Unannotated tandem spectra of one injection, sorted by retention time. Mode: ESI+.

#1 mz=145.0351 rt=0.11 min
84.9598|100
122.0192|60
102.9702|20
121.9661|17
120.9808|9
97.0076|4
56.9652|3

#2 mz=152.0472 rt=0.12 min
152.0473|100
59.0734|28
111.9683|26
58.0656|18
128.0191|14
129.9783|11
70.9420|11
84.9598|7
105.0032|5
100.0243|5

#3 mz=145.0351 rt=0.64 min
84.9598|100
122.0192|79
102.9703|23
121.9662|11
120.9808|9
72.0810|7
97.0076|6
56.9652|3

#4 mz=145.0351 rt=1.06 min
84.9598|100
122.0192|74
102.9702|22
121.9661|13
120.9808|8
97.0077|5
56.9652|3

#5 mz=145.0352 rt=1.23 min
84.9598|100
122.0192|78
102.9702|22
121.9661|14
120.9808|9
97.0076|6
56.9652|4

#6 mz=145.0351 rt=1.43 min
84.9598|100
122.0192|81
102.9702|21
121.9661|15
120.9808|8
97.0077|6
56.9652|4

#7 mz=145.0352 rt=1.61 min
84.9598|100
122.0192|81
102.9702|21
121.9661|15
120.9808|9
97.0076|6

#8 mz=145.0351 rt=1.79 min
84.9598|100
122.0192|81
102.9702|21
121.9662|15
120.9808|9
97.0076|6

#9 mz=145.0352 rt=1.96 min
84.9598|100
122.0192|97
121.9661|24
102.9702|22
120.9809|9
97.0076|6
56.9652|4
62.9294|4

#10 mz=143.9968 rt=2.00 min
84.9598|100
122.0192|24
102.9703|22
79.0181|15
120.9808|9
88.0232|9
121.9662|7
120.0236|7
56.9652|4
97.0076|3

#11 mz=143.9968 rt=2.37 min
84.9598|100
79.0180|86
88.0232|43
122.0192|31
102.9702|21
121.9661|12
70.0128|12
120.0236|10
56.9652|9
120.9808|8

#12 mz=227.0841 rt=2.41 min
209.0541|100
127.0123|92
181.0592|57
210.0576|31
182.0627|17
128.0157|15
165.0280|10
191.0432|9
67.0546|9
163.9402|7

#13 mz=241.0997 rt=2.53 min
127.0123|100
209.0540|64
181.0591|63
222.0857|63
241.0996|33
165.0280|17
223.0891|17
210.0575|14
182.0626|14
128.0156|13

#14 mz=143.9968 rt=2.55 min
84.9598|100
79.0180|78
88.0232|41
122.0192|35
102.9702|24
121.9661|15
70.0128|12
120.0236|11
120.9809|9
56.9652|9

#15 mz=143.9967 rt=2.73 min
79.0180|100
84.9598|85
88.0232|50
122.0192|31
102.9703|18
70.0128|17
121.9662|15
56.9652|11
120.0236|9
120.9808|8

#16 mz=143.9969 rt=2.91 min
79.0181|100
84.9598|63
88.0232|55
122.0192|26
70.0128|17
121.9661|15
102.9702|14
56.9653|11
120.0237|8
120.9809|6

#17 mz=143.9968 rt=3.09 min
79.0180|100
88.0232|48
84.9598|47
122.0192|20
70.0128|17
121.9661|12
56.9652|10
102.9702|10
120.0236|6
120.9807|4

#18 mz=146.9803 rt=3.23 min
123.9644|100
124.0149|34
64.9276|14
69.0339|11
105.9537|9
84.9597|8
122.0193|8
97.0075|7
142.0257|6
123.0227|5

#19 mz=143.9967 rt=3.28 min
79.0180|100
88.0232|51
84.9598|37
122.0192|19
70.0128|18
121.9661|14
56.9653|10
102.9702|8
120.0236|5
120.9808|3

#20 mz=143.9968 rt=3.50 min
79.0180|100
88.0232|50
84.9598|31
122.0192|18
70.0128|16
121.9661|14
56.9652|9
102.9702|7
120.0236|4

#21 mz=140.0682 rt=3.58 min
140.0682|100
74.0966|59
56.9652|47
116.9654|8
114.0889|6
97.9914|2
75.0999|2
116.9721|2

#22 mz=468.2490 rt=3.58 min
344.1728|100
468.2487|36
345.1776|18
140.0684|10
343.1650|10
156.0773|10
285.1602|9
70.0657|5
455.0902|5
208.1582|4

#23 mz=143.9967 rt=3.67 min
79.0180|100
88.0232|49
84.9598|27
70.0128|16
122.0192|16
121.9661|13
56.9653|9
102.9702|6
120.0236|3

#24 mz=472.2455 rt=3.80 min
180.1018|100
347.1606|29
303.1705|23
86.0966|6
124.0759|4
168.0655|4
181.1056|3
472.2443|3

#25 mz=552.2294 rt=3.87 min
552.2296|100
123.0789|7
394.8570|6
140.0683|6
318.3443|6
115.0985|5
210.1844|5

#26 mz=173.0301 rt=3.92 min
150.0142|100
122.0192|61
132.0035|20
148.9770|13
87.0441|11
99.0032|11
149.9406|10
130.9663|6
130.0392|5
90.9031|3

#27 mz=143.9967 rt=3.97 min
79.0180|100
88.0232|46
84.9598|18
70.0129|16
121.9661|13
122.0192|12
56.9652|9
102.9702|4

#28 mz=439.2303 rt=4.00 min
439.2307|100
369.2426|16
351.2304|16
387.2496|5
71.9876|3
221.2800|3
145.9939|3
262.3051|3

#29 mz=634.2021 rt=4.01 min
536.2338|100
148.0040|24
537.2379|12
520.2701|12
558.0950|8
477.1274|8
533.9146|8
617.1674|7
117.1256|7
478.4988|7

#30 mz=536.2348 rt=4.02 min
536.2349|100
84.0808|12
129.1019|12
148.0038|8
500.2151|7
416.1099|6
51.9729|4

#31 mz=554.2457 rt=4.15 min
554.2460|100
536.2355|14
500.2163|6
518.2274|5
537.2397|2
519.2291|1

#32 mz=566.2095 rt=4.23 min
445.2262|100
427.2155|72
525.1826|61
543.1943|48
446.2300|14
409.2052|9
526.1866|9
428.2176|8
544.1946|7
463.2379|6

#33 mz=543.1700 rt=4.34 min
409.1826|100
427.1929|43
407.1643|23
445.2058|11
389.1567|6
410.1874|6
140.0683|5
408.1809|5
426.1914|5
425.1859|4

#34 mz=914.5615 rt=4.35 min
355.2628|100
373.2743|83
374.2778|20
356.2668|8
408.3092|8
91.9265|5
501.1887|4
427.7498|4
76.9495|4
66.0258|4

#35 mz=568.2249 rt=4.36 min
527.1982|100
411.2209|65
429.2310|46
447.2414|43
393.2094|28
545.2090|23
509.1870|17
528.2023|14
412.2238|11
491.1760|6

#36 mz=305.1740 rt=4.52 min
242.1350|100
224.1246|81
233.1297|55
215.1193|52
251.1402|26
206.1139|24
81.0699|8
197.1088|7
191.1076|7
56.9652|5

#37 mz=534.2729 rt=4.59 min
465.2525|100
447.2414|67
511.2559|27
429.2308|24
483.2630|13
493.2475|10
448.2455|9
140.0684|9
466.2565|9
411.2187|7

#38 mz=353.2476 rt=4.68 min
353.2508|100
271.1689|25
335.2372|24
235.1484|18
157.1016|17
253.1584|15
317.2273|14
243.1369|14
225.1643|13
81.0699|12

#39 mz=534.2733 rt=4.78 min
465.2522|100
447.2418|33
493.2466|13
466.2556|10
483.2630|10
511.2540|8
411.2182|4
429.2305|4

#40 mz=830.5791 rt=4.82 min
353.2476|100
371.2587|99
389.2681|36
424.3046|36
335.2375|8
372.2619|7
407.2777|6
354.2491|6
770.0283|5
229.1576|5

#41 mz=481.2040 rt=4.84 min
335.1891|100
317.1780|46
353.2007|28
69.0337|12
336.1919|11
75.0264|10
318.1831|4
335.2311|4
383.3329|3

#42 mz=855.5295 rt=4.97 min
447.2478|100
465.2521|41
448.2530|11
466.2573|6
119.0855|4
429.2311|4
411.2213|3
355.2639|3

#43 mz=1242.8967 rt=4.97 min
355.2633|100
373.2738|64
426.3214|31
356.2667|9
337.2522|6
374.2775|6
319.2419|4
245.1536|3
391.2850|3

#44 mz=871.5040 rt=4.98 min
409.1820|100
427.1948|56
463.2143|29
445.2025|26
407.1671|23
426.1890|8
425.1776|7
764.5663|6
707.9653|5
183.7966|5

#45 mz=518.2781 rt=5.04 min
449.2580|100
140.0681|73
467.2690|61
431.2462|59
413.2361|32
495.2621|28
450.2625|8
468.2758|7
395.2213|6
174.0290|6

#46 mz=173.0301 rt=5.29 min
150.0142|100
122.0192|67
87.0441|25
132.0036|24
149.9405|15
99.0033|11
148.9771|8
131.9298|5
90.9032|5
130.0398|5

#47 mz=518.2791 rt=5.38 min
449.2567|100
431.2469|99
413.2364|74
467.2686|71
495.2633|51
477.2512|18
450.2609|14
395.2253|14
432.2507|13
496.2662|10

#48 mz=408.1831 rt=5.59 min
349.1465|100
355.2621|46
245.0471|46
271.0623|40
367.1568|34
259.0626|28
283.0629|18
253.0517|14
261.0416|13
373.2738|13

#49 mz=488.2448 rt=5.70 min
411.1982|100
429.2088|74
409.1830|17
412.2011|15
447.2182|13
430.2133|13
427.1908|11
407.1671|6
410.1986|3
132.0367|3

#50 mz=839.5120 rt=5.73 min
411.1983|100
429.2088|89
409.1822|17
412.2017|15
427.1924|14
430.2114|11
447.2195|9
410.1996|9
428.2108|6
452.2251|3

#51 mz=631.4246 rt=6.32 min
335.1880|100
317.1780|45
353.1997|14
563.3448|7

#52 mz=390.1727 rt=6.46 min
349.1461|100
367.1566|69
149.0234|31
291.1951|11
350.1496|11
368.1596|9
283.1149|7
348.1490|4
331.1338|4
366.1581|4

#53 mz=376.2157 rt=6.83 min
353.1998|100
371.2119|44
335.1891|27
341.2058|23
354.2038|9
90.9765|7
237.1848|5
80.9479|5
136.8618|3

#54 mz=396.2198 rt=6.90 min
337.1826|100
355.1946|46
336.1877|21
169.0261|12
335.1662|11
338.1876|8
158.1670|7
333.1508|6
257.2846|6
112.9999|6

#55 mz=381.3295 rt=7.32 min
381.3295|100
129.0479|22
145.0427|21
363.3192|4
90.9768|3
334.9034|3
80.9482|3
99.9439|2
177.8680|2

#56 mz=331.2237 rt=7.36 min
331.2252|100
149.0598|46
226.8775|13
284.8829|11
266.8738|11
222.8381|9
242.1402|8
266.8147|8
77.0493|6
100.9377|6

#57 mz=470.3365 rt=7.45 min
470.3368|100
321.2762|53
322.2793|6
213.0888|4

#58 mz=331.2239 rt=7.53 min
331.2241|100
149.0597|17
284.8820|4
244.8887|4
266.8723|4
226.8786|3

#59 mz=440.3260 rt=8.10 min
440.3264|100
90.9764|13
158.0340|10
305.2813|8
87.0441|3
399.2892|2
80.9478|2
113.8488|2
311.0161|1
137.0348|1

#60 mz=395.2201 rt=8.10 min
331.1774|100
189.0056|79
174.9899|75
349.1877|56
313.1667|43
173.0107|38
116.9719|34
177.0056|29
158.9951|27
203.0215|27

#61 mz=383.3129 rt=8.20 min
383.3157|100
184.8889|19
80.9480|19
336.8948|7
265.2679|5
191.1659|5
194.8231|4
213.0012|4
229.9492|4

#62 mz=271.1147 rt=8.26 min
271.1149|100
184.8886|32
135.0027|12
80.9478|7
71.0856|6
51.0554|5

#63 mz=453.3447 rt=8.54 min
453.3462|100
80.9480|33
90.9766|26
89.0596|7
184.8893|7
155.0940|7
401.8069|7
371.1653|6
242.8477|6

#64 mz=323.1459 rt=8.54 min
323.1463|100
186.8886|11
259.8948|11
107.9669|10
97.1013|9
87.0439|8
258.8980|8
72.0309|7
123.0814|7
149.1104|6

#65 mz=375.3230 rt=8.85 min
375.3241|100
90.9766|40
80.9480|11
282.7170|5
95.0859|5

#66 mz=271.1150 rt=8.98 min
271.1151|100
184.8889|48
135.0032|22
185.8890|5
230.1403|5
162.9978|5
148.0871|4
225.1096|4
90.9768|3
73.1073|2

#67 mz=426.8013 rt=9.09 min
90.9767|100
80.9480|17
107.9671|8
184.8886|6
139.1628|5

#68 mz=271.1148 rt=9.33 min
271.1151|100
184.8891|42
135.0029|33
162.9978|14
185.8891|6
230.1407|5
148.0873|4
124.0865|4
90.9768|4
245.8696|3

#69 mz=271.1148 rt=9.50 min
271.1151|100
135.0030|41
184.8892|18
162.9975|15
230.1393|4
90.9769|4
256.0334|3
225.1093|3
64.9776|3
169.0390|3

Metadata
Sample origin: Mus musculus
Acquired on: Q Exactive
Preparation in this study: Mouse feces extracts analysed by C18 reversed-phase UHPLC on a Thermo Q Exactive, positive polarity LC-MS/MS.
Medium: high-fat diet
Genotype: Fpr1 knockout
Material: feces
Study: SEED - Fpr1
MassIVE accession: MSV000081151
